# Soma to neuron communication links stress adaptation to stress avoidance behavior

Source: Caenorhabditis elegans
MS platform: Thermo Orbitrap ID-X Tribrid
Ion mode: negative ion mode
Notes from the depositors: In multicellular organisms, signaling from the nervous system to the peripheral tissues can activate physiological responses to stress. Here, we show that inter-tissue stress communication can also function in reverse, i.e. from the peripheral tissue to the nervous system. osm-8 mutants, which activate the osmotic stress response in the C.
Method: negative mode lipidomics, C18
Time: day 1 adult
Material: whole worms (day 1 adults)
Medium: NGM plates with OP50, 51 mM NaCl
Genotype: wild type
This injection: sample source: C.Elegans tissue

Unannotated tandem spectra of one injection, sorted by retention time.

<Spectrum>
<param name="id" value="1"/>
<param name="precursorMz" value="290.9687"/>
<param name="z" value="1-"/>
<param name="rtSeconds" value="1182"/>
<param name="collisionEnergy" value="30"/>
<masses>59.0141 61.9883 141.0168 269.1557 272.8896</masses>
<heights>14 100 6 5 6</heights>
</Spectrum>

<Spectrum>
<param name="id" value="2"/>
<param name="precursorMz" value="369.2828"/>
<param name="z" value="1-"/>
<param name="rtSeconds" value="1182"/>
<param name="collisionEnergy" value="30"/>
<masses>59.0138 99.0089 170.2061 369.2834</masses>
<heights>19 25 11 100</heights>
</Spectrum>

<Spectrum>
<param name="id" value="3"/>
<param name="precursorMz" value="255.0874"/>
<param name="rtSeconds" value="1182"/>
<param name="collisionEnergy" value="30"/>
<masses>173.0453</masses>
<heights>100</heights>
</Spectrum>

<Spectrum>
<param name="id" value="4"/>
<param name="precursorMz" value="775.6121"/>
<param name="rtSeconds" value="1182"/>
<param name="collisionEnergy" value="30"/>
<masses>148.8801 152.9962 303.2332 304.2371 305.2484 306.2525 307.2606 441.2429 715.5898 716.5955</masses>
<heights>5 25 34 13 100 43 6 5 50 12</heights>
</Spectrum>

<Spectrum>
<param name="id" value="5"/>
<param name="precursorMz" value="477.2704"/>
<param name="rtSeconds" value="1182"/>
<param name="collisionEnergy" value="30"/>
<masses>57.0344 59.0138 96.0247 300.0972</masses>
<heights>42 100 27 27</heights>
</Spectrum>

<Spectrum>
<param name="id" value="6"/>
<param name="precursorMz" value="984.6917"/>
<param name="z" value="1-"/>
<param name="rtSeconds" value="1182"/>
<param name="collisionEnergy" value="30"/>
<masses>158.8801 320.9140 327.7362 538.6253</masses>
<heights>100 97 95 92</heights>
</Spectrum>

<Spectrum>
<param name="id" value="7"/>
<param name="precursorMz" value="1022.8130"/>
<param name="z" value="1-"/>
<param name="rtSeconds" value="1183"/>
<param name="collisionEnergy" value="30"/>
<masses>109.1015 267.2336 279.2331 281.2481 295.2658 700.8151 1022.8217</masses>
<heights>18 23 53 100 46 20 78</heights>
</Spectrum>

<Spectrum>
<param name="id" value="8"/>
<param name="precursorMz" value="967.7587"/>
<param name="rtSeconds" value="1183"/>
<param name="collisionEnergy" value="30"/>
<masses>267.2333 281.2475 313.2601 352.7635</masses>
<heights>47 100 20 25</heights>
</Spectrum>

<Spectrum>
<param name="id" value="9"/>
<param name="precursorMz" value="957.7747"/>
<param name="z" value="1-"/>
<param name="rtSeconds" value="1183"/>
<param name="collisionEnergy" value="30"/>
<masses>340.4682 527.4403 687.4383</masses>
<heights>99 96 100</heights>
</Spectrum>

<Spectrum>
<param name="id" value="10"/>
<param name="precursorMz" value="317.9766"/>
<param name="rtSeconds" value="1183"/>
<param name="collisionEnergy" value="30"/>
<masses>59.0138 99.0450 123.1363 235.9747</masses>
<heights>100 21 17 40</heights>
</Spectrum>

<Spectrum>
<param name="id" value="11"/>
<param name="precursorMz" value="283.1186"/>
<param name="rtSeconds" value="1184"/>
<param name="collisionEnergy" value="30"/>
<masses>282.2521 283.1972 283.2641</masses>
<heights>1 1 100</heights>
</Spectrum>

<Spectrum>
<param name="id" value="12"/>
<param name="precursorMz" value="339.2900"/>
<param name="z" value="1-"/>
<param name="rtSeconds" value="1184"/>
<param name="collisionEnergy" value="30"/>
<masses>103.9046 152.0328 196.0462 339.2879</masses>
<heights>10 11 11 100</heights>
</Spectrum>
